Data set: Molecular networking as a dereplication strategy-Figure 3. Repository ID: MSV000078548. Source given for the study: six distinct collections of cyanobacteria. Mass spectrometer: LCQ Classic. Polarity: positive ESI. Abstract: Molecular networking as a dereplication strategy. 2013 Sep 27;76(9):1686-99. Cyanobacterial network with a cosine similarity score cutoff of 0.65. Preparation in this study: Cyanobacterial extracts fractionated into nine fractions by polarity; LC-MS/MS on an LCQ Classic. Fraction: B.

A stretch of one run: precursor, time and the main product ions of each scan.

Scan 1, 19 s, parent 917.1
551.2 0.399; 589.1 0.342; 591.0 0.029; 593.0 0.081; 607.1 0.158; 609.2 0.034; 621.1 0.315; 637.1 0.041; 638.0 0.057; 639.1 1.000; 867.4 0.061; 885.3 0.101; 899.1 0.357; 917.2 0.046

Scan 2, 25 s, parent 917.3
533.1 0.049; 551.2 0.211; 589.1 0.550; 593.0 0.163; 607.0 0.220; 609.2 0.074; 621.0 0.569; 637.1 0.098; 638.2 0.145; 639.1 1.000; 885.2 0.188; 898.6 0.055; 899.2 0.484; 917.4 0.056

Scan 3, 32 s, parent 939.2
567.1 0.041; 585.1 0.047; 629.1 0.173; 643.1 0.059; 660.1 0.029; 661.0 1.000; 907.3 0.033; 939.2 0.383

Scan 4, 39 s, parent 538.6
265.7 0.206; 334.4 0.084; 342.4 0.092; 362.4 0.073; 401.5 0.334; 402.4 0.295; 410.3 0.133; 412.5 0.290; 469.5 0.458; 470.5 0.213; 495.9 0.069; 514.3 0.074; 536.8 0.245; 538.7 1.000

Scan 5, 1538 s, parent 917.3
573.2 0.060; 588.4 0.092; 589.1 0.673; 591.1 0.050; 593.1 0.160; 607.1 0.335; 609.2 0.047; 621.0 0.646; 639.1 1.000; 742.5 0.038; 758.3 0.109; 867.3 0.071; 885.0 0.129; 899.1 0.735

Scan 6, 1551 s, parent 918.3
589.2 0.383; 590.1 0.199; 592.9 0.062; 607.1 0.106; 608.2 0.104; 621.1 0.382; 622.0 0.243; 638.3 0.064; 639.1 0.826; 640.2 0.224; 871.1 0.051; 885.4 0.077; 899.1 1.000; 900.2 0.203

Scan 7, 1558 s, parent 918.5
552.1 0.040; 588.9 0.258; 590.0 0.144; 607.2 0.158; 621.0 0.454; 622.1 0.202; 639.0 0.811; 640.1 0.258; 645.4 0.042; 868.1 0.059; 871.3 0.043; 885.4 0.076; 899.2 1.000; 900.2 0.281

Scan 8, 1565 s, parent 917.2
551.1 0.120; 561.3 0.087; 589.0 1.000; 593.0 0.172; 607.1 0.483; 621.0 0.728; 639.1 0.930; 781.3 0.065; 825.1 0.047; 867.2 0.062; 884.0 0.052; 885.3 0.076; 889.6 0.043; 899.2 0.656

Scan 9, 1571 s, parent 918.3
589.0 0.377; 590.1 0.228; 592.0 0.103; 593.1 0.096; 607.1 0.195; 608.0 0.080; 621.1 0.647; 622.2 0.302; 639.1 0.997; 640.1 0.167; 867.3 0.068; 885.2 0.122; 899.1 1.000; 900.1 0.272

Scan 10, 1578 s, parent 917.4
551.4 0.060; 558.6 0.085; 589.1 0.563; 593.0 0.079; 607.1 0.248; 621.0 0.629; 638.1 0.089; 639.1 1.000; 835.2 0.056; 856.9 0.043; 867.1 0.054; 885.1 0.212; 899.1 0.448; 917.3 0.105

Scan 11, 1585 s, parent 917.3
342.2 0.054; 511.0 0.044; 589.1 0.586; 591.0 0.067; 593.0 0.100; 607.0 0.376; 609.0 0.101; 621.1 0.718; 637.0 0.093; 639.1 1.000; 771.2 0.041; 885.2 0.039; 898.5 0.078; 899.2 0.762

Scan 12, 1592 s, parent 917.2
551.1 0.102; 589.0 0.584; 591.1 0.066; 593.0 0.137; 604.9 0.058; 607.1 0.331; 609.2 0.056; 621.1 0.724; 637.1 0.064; 638.0 0.065; 639.0 1.000; 867.3 0.080; 885.2 0.145; 899.2 0.687

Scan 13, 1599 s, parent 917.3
551.4 0.082; 589.0 0.767; 590.8 0.065; 593.0 0.076; 607.1 0.271; 609.2 0.080; 621.1 0.790; 638.2 0.046; 639.0 1.000; 867.4 0.079; 885.0 0.166; 898.5 0.067; 899.2 0.683; 917.4 0.097

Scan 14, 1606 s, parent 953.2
544.4 0.110; 594.8 0.114; 620.1 0.376; 624.8 0.134; 643.0 0.693; 673.9 0.100; 675.0 1.000; 681.5 0.089; 816.2 0.088; 907.2 0.144; 922.2 0.077; 935.1 0.828; 936.3 0.156; 953.3 0.209

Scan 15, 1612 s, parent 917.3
589.1 0.808; 607.1 0.358; 608.1 0.065; 608.9 0.063; 620.3 0.097; 621.1 0.634; 632.7 0.047; 637.5 0.049; 638.2 0.081; 639.1 0.924; 867.3 0.080; 885.2 0.182; 899.1 1.000; 917.3 0.060

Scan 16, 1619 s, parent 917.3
589.1 0.745; 591.0 0.058; 593.0 0.101; 605.2 0.067; 606.2 0.066; 607.1 0.348; 621.1 0.790; 636.9 0.052; 639.1 0.921; 830.2 0.055; 848.5 0.051; 870.7 0.050; 885.2 0.158; 899.1 1.000

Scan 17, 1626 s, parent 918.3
589.1 0.383; 590.0 0.193; 593.1 0.059; 607.2 0.300; 608.1 0.077; 621.1 0.553; 622.1 0.104; 639.1 0.798; 640.1 0.168; 867.9 0.077; 885.1 0.134; 886.1 0.059; 899.2 1.000; 900.2 0.405

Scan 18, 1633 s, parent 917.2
589.1 0.857; 591.2 0.167; 593.1 0.168; 607.0 0.304; 608.7 0.045; 621.1 0.875; 637.1 0.074; 638.2 0.103; 639.1 1.000; 712.6 0.073; 867.0 0.158; 884.3 0.072; 885.0 0.095; 899.2 0.688

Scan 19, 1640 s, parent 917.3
533.2 0.040; 589.0 0.559; 591.0 0.048; 593.0 0.124; 607.1 0.376; 621.1 0.514; 637.9 0.059; 639.1 1.000; 672.2 0.032; 829.2 0.051; 867.3 0.046; 885.2 0.096; 899.1 0.949; 917.5 0.075

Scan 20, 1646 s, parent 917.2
533.4 0.047; 589.1 0.846; 591.1 0.230; 593.0 0.146; 606.4 0.046; 607.1 0.355; 609.2 0.107; 621.1 0.788; 638.1 0.076; 639.1 1.000; 713.6 0.035; 885.1 0.104; 899.1 0.545; 917.4 0.065

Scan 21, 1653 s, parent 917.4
589.1 0.583; 591.0 0.088; 593.1 0.066; 606.1 0.092; 607.0 0.290; 621.1 0.924; 637.1 0.040; 638.5 0.124; 639.2 1.000; 712.4 0.042; 867.3 0.052; 885.4 0.115; 899.1 0.857; 917.2 0.064

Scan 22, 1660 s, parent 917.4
589.0 0.757; 591.1 0.147; 592.9 0.071; 607.1 0.243; 621.1 0.906; 637.0 0.072; 639.1 0.995; 780.3 0.049; 857.2 0.049; 867.0 0.051; 870.6 0.061; 885.2 0.158; 899.2 1.000; 917.4 0.106

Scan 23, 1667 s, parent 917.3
551.3 0.061; 561.2 0.065; 589.1 0.835; 591.0 0.106; 593.1 0.137; 605.0 0.056; 607.1 0.324; 621.1 0.923; 638.4 0.141; 639.1 1.000; 867.2 0.063; 884.6 0.070; 885.3 0.106; 899.1 0.879

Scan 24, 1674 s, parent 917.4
552.1 0.047; 589.1 0.635; 591.0 0.079; 593.0 0.041; 607.1 0.257; 609.1 0.054; 621.1 0.834; 638.2 0.078; 639.1 1.000; 867.2 0.046; 885.2 0.102; 886.3 0.036; 899.1 0.575; 917.3 0.037

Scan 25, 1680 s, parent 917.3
589.0 0.851; 591.1 0.052; 592.9 0.092; 607.1 0.434; 608.7 0.051; 621.1 0.773; 637.1 0.103; 639.1 1.000; 644.9 0.048; 855.5 0.047; 866.9 0.138; 885.2 0.130; 899.2 0.806; 917.3 0.043

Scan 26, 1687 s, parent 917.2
551.3 0.079; 556.9 0.037; 589.0 0.740; 591.0 0.042; 593.1 0.053; 607.1 0.359; 609.2 0.095; 621.0 1.000; 637.0 0.060; 638.4 0.172; 639.1 0.834; 867.2 0.122; 885.2 0.125; 899.1 0.677

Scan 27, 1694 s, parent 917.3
589.1 0.889; 591.1 0.057; 593.0 0.069; 606.1 0.056; 607.1 0.292; 609.1 0.070; 621.1 0.918; 637.2 0.054; 637.9 0.063; 639.1 1.000; 867.1 0.089; 885.2 0.134; 899.1 0.688; 917.3 0.070

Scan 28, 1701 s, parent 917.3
561.0 0.043; 589.0 0.753; 591.2 0.067; 605.1 0.044; 606.0 0.052; 607.1 0.403; 609.1 0.045; 621.1 0.754; 637.0 0.094; 638.0 0.083; 639.1 0.843; 867.2 0.086; 885.2 0.180; 899.1 1.000

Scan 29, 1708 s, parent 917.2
579.0 0.036; 589.1 0.638; 606.2 0.035; 607.1 0.273; 608.9 0.077; 621.1 0.794; 637.0 0.070; 637.8 0.118; 639.1 1.000; 857.0 0.060; 867.3 0.074; 885.1 0.121; 899.1 0.969; 917.3 0.060

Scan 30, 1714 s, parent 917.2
505.9 0.059; 589.1 0.909; 591.3 0.055; 592.8 0.052; 605.9 0.073; 607.0 0.344; 609.1 0.087; 621.0 0.998; 637.0 0.091; 638.1 0.161; 639.1 1.000; 867.2 0.073; 885.3 0.079; 899.1 0.750

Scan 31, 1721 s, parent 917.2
491.1 0.034; 517.2 0.057; 589.1 0.668; 591.1 0.064; 592.9 0.060; 605.9 0.044; 607.0 0.439; 621.1 1.000; 637.0 0.060; 638.2 0.089; 639.1 0.776; 867.4 0.048; 885.1 0.157; 899.1 0.895

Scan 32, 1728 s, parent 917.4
589.0 0.612; 591.2 0.080; 605.2 0.052; 607.0 0.418; 609.1 0.059; 620.4 0.049; 621.1 0.696; 637.1 0.097; 638.0 0.113; 639.1 0.981; 867.1 0.112; 885.2 0.078; 899.2 1.000; 917.2 0.134

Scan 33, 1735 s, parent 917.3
551.0 0.047; 589.1 0.695; 591.1 0.052; 605.2 0.055; 607.2 0.302; 608.9 0.043; 621.1 0.482; 637.0 0.112; 638.0 0.071; 639.1 1.000; 885.2 0.101; 898.3 0.073; 899.2 0.715; 917.5 0.102

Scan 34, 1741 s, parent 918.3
589.1 0.386; 590.1 0.179; 606.5 0.036; 607.1 0.236; 608.3 0.079; 621.1 0.608; 622.1 0.147; 639.1 0.602; 640.2 0.167; 867.4 0.044; 885.3 0.088; 886.1 0.046; 899.2 1.000; 900.2 0.292

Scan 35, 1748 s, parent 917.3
589.0 0.542; 591.1 0.129; 592.3 0.034; 605.2 0.058; 606.1 0.082; 607.1 0.174; 621.1 0.780; 637.1 0.171; 638.0 0.203; 639.1 0.910; 867.2 0.057; 885.3 0.157; 899.1 1.000; 917.2 0.113

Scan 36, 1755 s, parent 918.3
589.1 0.460; 590.1 0.169; 607.1 0.245; 608.0 0.126; 621.1 0.675; 622.1 0.139; 639.1 0.706; 640.2 0.199; 867.0 0.088; 885.1 0.161; 886.1 0.065; 898.5 0.071; 899.2 1.000; 900.1 0.264

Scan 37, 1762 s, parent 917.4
579.0 0.042; 589.0 0.580; 590.9 0.089; 605.8 0.062; 607.1 0.390; 621.1 0.833; 637.2 0.415; 638.2 0.260; 639.1 1.000; 867.2 0.092; 883.9 0.030; 885.2 0.193; 899.1 0.707; 917.4 0.114

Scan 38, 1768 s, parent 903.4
565.0 0.072; 579.3 0.058; 581.2 0.901; 606.4 0.042; 607.2 0.062; 607.9 0.025; 623.1 0.055; 624.2 0.091; 625.1 1.000; 626.1 0.031; 858.4 0.160; 859.4 0.212; 885.2 0.311; 903.4 0.092

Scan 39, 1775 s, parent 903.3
565.1 0.030; 579.2 0.050; 580.4 0.044; 581.2 0.585; 605.9 0.030; 607.1 0.085; 622.9 0.028; 624.0 0.073; 625.1 1.000; 626.1 0.022; 858.6 0.040; 859.3 0.235; 885.2 0.313; 903.4 0.046

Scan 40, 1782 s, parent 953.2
620.0 0.048; 625.0 0.067; 674.3 0.028; 675.1 0.256; 875.4 0.028; 917.2 0.023; 920.3 0.033; 935.1 1.000; 936.3 0.039; 953.4 0.100

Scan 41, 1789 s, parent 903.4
565.0 0.044; 579.2 0.090; 580.3 0.029; 581.2 0.741; 605.1 0.021; 607.2 0.034; 624.0 0.068; 625.1 1.000; 858.2 0.076; 859.3 0.230; 885.3 0.264; 903.5 0.061

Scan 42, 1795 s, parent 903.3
565.1 0.043; 579.2 0.061; 581.2 0.585; 607.1 0.046; 608.3 0.020; 624.0 0.055; 625.1 1.000; 858.4 0.122; 859.3 0.154; 885.3 0.278; 903.4 0.044

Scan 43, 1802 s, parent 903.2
565.0 0.056; 579.2 0.059; 581.2 0.774; 607.0 0.067; 623.0 0.032; 624.0 0.068; 625.1 1.000; 858.2 0.070; 859.3 0.188; 885.3 0.269; 903.3 0.025

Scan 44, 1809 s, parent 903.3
565.1 0.024; 579.1 0.028; 580.2 0.035; 581.2 0.737; 607.1 0.064; 624.1 0.084; 625.1 1.000; 858.3 0.042; 859.3 0.210; 885.2 0.331; 903.3 0.047

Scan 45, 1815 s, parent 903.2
565.1 0.024; 579.2 0.046; 581.2 0.664; 607.2 0.052; 624.1 0.050; 625.1 1.000; 858.3 0.049; 859.3 0.229; 885.2 0.282; 903.3 0.022

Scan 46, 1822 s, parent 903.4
565.1 0.036; 581.2 0.769; 607.1 0.031; 624.1 0.035; 625.1 1.000; 858.2 0.039; 859.3 0.154; 884.5 0.024; 885.3 0.288; 903.2 0.039

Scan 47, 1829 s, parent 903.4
565.2 0.028; 581.2 0.659; 607.1 0.042; 623.5 0.024; 624.1 0.058; 625.1 1.000; 858.3 0.035; 859.3 0.191; 885.3 0.304; 903.3 0.044

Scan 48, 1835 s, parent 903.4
565.1 0.031; 579.2 0.020; 581.2 0.784; 607.1 0.041; 623.9 0.086; 625.1 1.000; 858.3 0.041; 859.3 0.227; 885.3 0.287; 903.3 0.033

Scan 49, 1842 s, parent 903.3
579.2 0.021; 580.4 0.028; 581.2 0.739; 607.1 0.051; 624.0 0.105; 625.1 1.000; 858.2 0.023; 859.3 0.161; 884.5 0.025; 885.3 0.255; 903.2 0.037

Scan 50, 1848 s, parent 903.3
565.1 0.038; 579.2 0.028; 580.3 0.032; 581.2 0.786; 607.1 0.045; 624.1 0.118; 625.1 1.000; 799.1 0.022; 858.3 0.036; 859.3 0.196; 885.2 0.238; 903.3 0.025

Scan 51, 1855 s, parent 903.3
565.1 0.027; 581.2 0.729; 607.2 0.030; 624.0 0.059; 625.1 1.000; 858.3 0.030; 859.3 0.159; 885.2 0.270; 903.4 0.042

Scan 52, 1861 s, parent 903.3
565.0 0.023; 580.6 0.021; 581.2 0.616; 607.0 0.058; 623.9 0.044; 625.1 1.000; 858.4 0.044; 859.4 0.145; 885.3 0.307; 903.2 0.040

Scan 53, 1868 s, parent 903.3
565.1 0.041; 581.2 0.726; 607.0 0.045; 624.0 0.039; 625.1 1.000; 858.2 0.024; 859.3 0.178; 885.2 0.296; 903.3 0.035

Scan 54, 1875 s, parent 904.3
565.2 0.024; 566.1 0.026; 581.2 0.603; 582.2 0.175; 607.1 0.026; 608.0 0.027; 625.1 1.000; 626.1 0.279; 859.3 0.089; 860.3 0.036; 885.2 0.228; 886.2 0.154

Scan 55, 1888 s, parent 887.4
531.1 0.034; 591.1 0.163; 607.2 0.026; 608.1 0.058; 609.1 1.000; 869.2 0.041; 887.3 0.034

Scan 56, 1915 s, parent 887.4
531.1 0.022; 591.1 0.164; 607.1 0.047; 608.1 0.086; 609.1 1.000; 869.2 0.101

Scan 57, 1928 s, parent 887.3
531.0 0.026; 591.1 0.150; 607.1 0.051; 608.1 0.069; 609.1 1.000; 869.2 0.100

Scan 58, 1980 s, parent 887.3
591.1 0.130; 607.1 0.046; 608.0 0.072; 609.1 1.000; 869.3 0.035; 887.3 0.048

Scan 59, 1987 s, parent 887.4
591.1 0.163; 607.1 0.054; 608.0 0.076; 609.1 1.000; 869.2 0.055; 887.3 0.059

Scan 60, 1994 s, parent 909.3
613.1 0.062; 629.0 0.025; 630.1 0.123; 631.0 1.000; 632.0 0.082; 909.2 0.833

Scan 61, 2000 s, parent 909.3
587.0 0.023; 613.1 0.049; 629.2 0.098; 630.1 0.160; 631.0 1.000; 632.1 0.091; 637.4 0.026; 909.3 0.775

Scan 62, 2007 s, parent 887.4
591.0 0.153; 607.1 0.067; 608.1 0.110; 609.1 1.000; 610.2 0.026; 869.1 0.039; 887.4 0.217

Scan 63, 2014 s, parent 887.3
591.1 0.168; 607.1 0.071; 608.1 0.121; 609.1 1.000; 869.3 0.020; 887.3 0.381

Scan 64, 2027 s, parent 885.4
503.0 0.008; 547.2 0.017; 548.1 0.022; 589.3 0.012; 606.1 0.040; 607.1 0.342; 608.1 0.124; 826.3 0.009; 885.3 1.000

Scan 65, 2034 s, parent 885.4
503.4 0.012; 547.2 0.023; 589.0 0.024; 590.2 0.010; 606.1 0.040; 607.1 0.306; 608.1 0.121; 885.3 1.000

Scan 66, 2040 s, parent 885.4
503.2 0.031; 547.2 0.017; 548.1 0.012; 589.0 0.019; 606.2 0.062; 607.1 0.339; 608.1 0.132; 885.3 1.000

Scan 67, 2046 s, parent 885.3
503.2 0.028; 531.3 0.010; 547.2 0.024; 548.1 0.014; 575.1 0.010; 589.1 0.030; 590.0 0.010; 606.2 0.074; 607.1 0.365; 608.1 0.111; 826.3 0.009; 885.3 1.000

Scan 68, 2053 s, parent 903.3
537.2 0.188; 538.2 0.033; 565.2 0.038; 566.3 0.021; 581.1 0.050; 606.1 0.032; 607.1 0.044; 623.1 0.035; 624.0 0.095; 625.0 0.863; 859.3 0.031; 885.3 1.000; 903.3 0.058

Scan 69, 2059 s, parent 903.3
537.2 0.217; 538.1 0.039; 565.1 0.042; 581.1 0.039; 607.1 0.049; 623.0 0.029; 624.0 0.089; 625.0 1.000; 885.2 0.917; 903.2 0.057

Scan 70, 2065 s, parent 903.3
537.2 0.258; 538.1 0.050; 565.1 0.052; 566.1 0.022; 581.1 0.066; 606.2 0.027; 607.1 0.041; 624.0 0.064; 625.1 1.000; 626.1 0.031; 859.3 0.038; 885.2 0.877; 903.3 0.055

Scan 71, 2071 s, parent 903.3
537.2 0.275; 538.1 0.052; 565.1 0.047; 581.1 0.039; 607.1 0.055; 624.1 0.055; 625.1 1.000; 859.3 0.032; 885.2 0.785; 903.3 0.033

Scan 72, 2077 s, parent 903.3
503.3 0.023; 537.2 0.283; 538.1 0.055; 565.1 0.054; 581.1 0.054; 606.2 0.024; 607.1 0.056; 624.0 0.033; 625.0 1.000; 626.0 0.021; 859.3 0.037; 885.2 0.872; 903.2 0.039

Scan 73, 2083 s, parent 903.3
537.2 0.277; 538.2 0.041; 565.1 0.051; 581.1 0.042; 607.1 0.075; 624.0 0.048; 625.0 1.000; 799.3 0.022; 859.2 0.039; 885.3 0.893; 903.2 0.031

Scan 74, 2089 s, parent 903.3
537.2 0.254; 538.1 0.022; 565.1 0.042; 581.2 0.055; 607.1 0.058; 623.9 0.043; 625.1 1.000; 859.3 0.038; 885.2 0.935; 903.3 0.044

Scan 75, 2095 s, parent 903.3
537.2 0.251; 538.1 0.030; 565.1 0.039; 581.1 0.056; 607.1 0.075; 623.9 0.041; 625.0 1.000; 816.3 0.027; 859.3 0.041; 885.3 0.699; 903.3 0.029

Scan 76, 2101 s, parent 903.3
537.2 0.298; 538.2 0.063; 565.1 0.064; 581.2 0.042; 607.1 0.058; 623.9 0.058; 625.0 1.000; 859.2 0.042; 885.2 0.887; 903.3 0.034

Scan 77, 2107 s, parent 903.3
503.4 0.027; 537.3 0.297; 565.0 0.048; 581.0 0.061; 607.1 0.060; 623.9 0.035; 625.1 1.000; 859.3 0.033; 884.6 0.025; 885.2 0.870; 903.2 0.053

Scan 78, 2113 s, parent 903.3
537.2 0.344; 538.1 0.026; 565.1 0.052; 581.1 0.056; 607.0 0.054; 625.1 1.000; 816.3 0.021; 859.2 0.034; 885.2 0.917; 903.2 0.025

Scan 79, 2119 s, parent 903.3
537.2 0.279; 538.2 0.053; 565.0 0.076; 581.2 0.057; 607.1 0.054; 624.1 0.041; 625.0 1.000; 859.1 0.039; 885.2 0.796; 903.2 0.050

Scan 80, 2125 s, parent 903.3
537.3 0.300; 538.3 0.042; 565.1 0.056; 581.0 0.074; 607.1 0.058; 624.1 0.035; 625.0 1.000; 816.2 0.024; 859.3 0.029; 885.3 0.807; 903.2 0.051

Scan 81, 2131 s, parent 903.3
537.2 0.265; 538.2 0.039; 565.2 0.054; 581.1 0.061; 607.1 0.073; 623.4 0.021; 624.0 0.032; 625.0 1.000; 859.3 0.036; 885.2 0.766; 903.3 0.041

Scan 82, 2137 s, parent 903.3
537.2 0.245; 538.1 0.034; 565.1 0.059; 581.1 0.034; 607.1 0.063; 623.9 0.057; 625.0 1.000; 816.4 0.022; 859.1 0.038; 885.3 0.829; 903.3 0.037

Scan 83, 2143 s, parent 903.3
503.2 0.024; 537.2 0.329; 538.2 0.047; 565.1 0.074; 581.1 0.055; 607.0 0.055; 623.6 0.033; 624.2 0.036; 625.0 1.000; 799.4 0.020; 859.2 0.042; 885.2 0.864; 903.2 0.030

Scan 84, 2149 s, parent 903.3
537.2 0.262; 538.2 0.038; 565.2 0.073; 581.1 0.037; 607.1 0.048; 624.0 0.035; 625.0 1.000; 859.3 0.033; 885.2 0.810; 903.2 0.047

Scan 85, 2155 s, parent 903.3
537.3 0.330; 538.2 0.023; 565.2 0.051; 581.1 0.051; 607.1 0.065; 624.0 0.045; 625.1 1.000; 859.2 0.034; 885.2 0.882; 903.2 0.036

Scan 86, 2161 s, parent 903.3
537.2 0.304; 538.2 0.059; 565.1 0.069; 581.1 0.044; 607.1 0.087; 623.6 0.036; 624.3 0.026; 625.0 1.000; 859.3 0.035; 885.2 0.875; 903.3 0.037

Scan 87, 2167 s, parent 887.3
531.2 0.026; 591.1 1.000; 607.0 0.068; 608.0 0.041; 609.0 0.403; 869.2 0.686

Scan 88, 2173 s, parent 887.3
591.1 1.000; 607.1 0.061; 608.1 0.034; 609.1 0.329; 869.1 0.574

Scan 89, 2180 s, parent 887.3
531.2 0.030; 591.0 1.000; 607.0 0.038; 609.1 0.406; 869.1 0.666

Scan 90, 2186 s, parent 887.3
531.1 0.049; 591.1 1.000; 607.1 0.036; 608.1 0.021; 609.1 0.358; 869.1 0.625

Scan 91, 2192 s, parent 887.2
531.1 0.031; 591.1 1.000; 607.1 0.030; 608.0 0.026; 609.1 0.351; 869.1 0.745
